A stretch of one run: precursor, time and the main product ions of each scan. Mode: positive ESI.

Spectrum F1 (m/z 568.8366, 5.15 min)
70.0663; 14 | 72.0816; 4 | 86.0956; 4 | 115.0878; 5 | 129.1040; 3 | 198.1237; 4 | 226.1189; 15 | 230.1135; 100 | 231.1163; 8.

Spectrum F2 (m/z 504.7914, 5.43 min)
70.0660; 28 | 72.0817; 13 | 86.0978; 7 | 197.1292; 6 | 198.1233; 5 | 213.0870; 7 | 215.1391; 4 | 226.1193; 10 | 230.1130; 100 | 231.1181; 4.

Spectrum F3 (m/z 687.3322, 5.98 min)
70.0654; 17 | 120.0820; 5 | 167.0820; 5 | 189.0870; 7 | 212.1023; 8 | 217.0820; 8 | 229.1552; 100 | 230.1598; 4 | 440.2501; 12 | 441.2529; 5.

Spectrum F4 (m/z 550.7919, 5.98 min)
70.0661; 14 | 136.0752; 12 | 155.0820; 13 | 213.0894; 3 | 217.1346; 5 | 230.1132; 100 | 231.1163; 8 | 235.1426; 6 | 245.1310; 4 | 263.1369; 5 | 419.7250; 2.

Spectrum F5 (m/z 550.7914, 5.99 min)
70.0656; 21 | 72.0810; 3 | 120.0837; 3 | 136.0775; 7 | 155.0824; 10 | 183.1528; 4 | 213.0882; 3 | 217.1337; 3 | 230.1136; 100 | 231.1156; 7 | 235.1431; 8 | 245.1285; 3 | 263.1379; 7 | 264.1430; 3 | 360.1957; 3 | 365.2231; 3.

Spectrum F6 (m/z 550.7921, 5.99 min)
70.0655; 18 | 127.0838; 3 | 136.0754; 11 | 155.0809; 7 | 183.1480; 3 | 213.0866; 7 | 217.1322; 4 | 230.1135; 100 | 231.1146; 8 | 235.1439; 6 | 252.1349; 4 | 263.1414; 5 | 419.7332; 3.

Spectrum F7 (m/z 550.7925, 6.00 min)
70.0658; 17 | 127.0846; 4 | 136.0771; 16 | 155.0812; 14 | 213.0856; 5 | 217.1348; 7 | 230.1136; 100 | 231.1141; 7 | 235.1258; 5 | 235.1462; 7 | 444.2310; 4.

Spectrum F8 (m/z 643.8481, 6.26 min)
70.0643; 11 | 86.0956; 14 | 101.0726; 7 | 120.0823; 6 | 199.1060; 14 | 216.1222; 8 | 227.1016; 7 | 229.1205; 5 | 279.1739; 5 | 297.1869; 4 | 342.1828; 4 | 343.1843; 4 | 344.1819; 100 | 345.1876; 17.

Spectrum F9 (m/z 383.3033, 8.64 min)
60.0560; 4 | 70.0655; 15 | 97.0749; 5 | 116.0699; 5 | 383.3025; 100.

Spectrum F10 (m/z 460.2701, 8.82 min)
91.0569; 4 | 107.0856; 17 | 119.0868; 100 | 120.0891; 8 | 135.0821; 15 | 281.1428; 4 | 415.2174; 5 | 416.1920; 4.

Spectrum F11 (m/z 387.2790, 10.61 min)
184.1135; 7 | 198.1268; 16 | 199.1352; 44 | 200.1407; 6 | 214.1577; 14 | 215.1604; 4 | 329.2023; 5 | 340.1985; 3 | 341.1982; 3 | 342.2086; 3 | 355.2170; 16 | 356.2249; 9 | 357.2044; 4 | 357.2346; 17 | 358.2327; 4 | 371.2485; 29 | 372.2566; 4 | 387.2788; 100.

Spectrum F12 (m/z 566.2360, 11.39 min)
57.0694; 4 | 59.9899; 3 | 83.0856; 11 | 95.0499; 2 | 98.0962; 3 | 112.0767; 6 | 116.0526; 53 | 172.1155; 54 | 173.1174; 5 | 182.1534; 4 | 194.1549; 30 | 271.1250; 9 | 303.0987; 8 | 304.1027; 3 | 311.1574; 5 | 329.1655; 6 | 341.2076; 100 | 342.2111; 18 | 343.2072; 4 | 361.1395; 2 | 362.1449; 6 | 381.2375; 7 | 399.2493; 52 | 400.2496; 6 | 401.2509; 3 | 548.2280; 2.

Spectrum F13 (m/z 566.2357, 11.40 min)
57.0709; 5 | 83.0863; 7 | 112.0770; 6 | 116.0530; 53 | 172.1159; 47 | 173.1195; 4 | 194.1559; 25 | 195.1594; 6 | 271.1291; 6 | 303.0981; 7 | 304.1015; 4 | 341.2075; 100 | 342.2109; 12 | 343.2165; 4 | 362.1503; 8 | 381.2390; 6 | 399.2491; 41 | 400.2547; 5 | 566.2350; 4.

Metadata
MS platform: ESI-qQTOF Impact II
Medium: TSBY
Run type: medium control
Extract: ethyl acetate crude extract
Method: positive mode UPLC-MS/MS
Title: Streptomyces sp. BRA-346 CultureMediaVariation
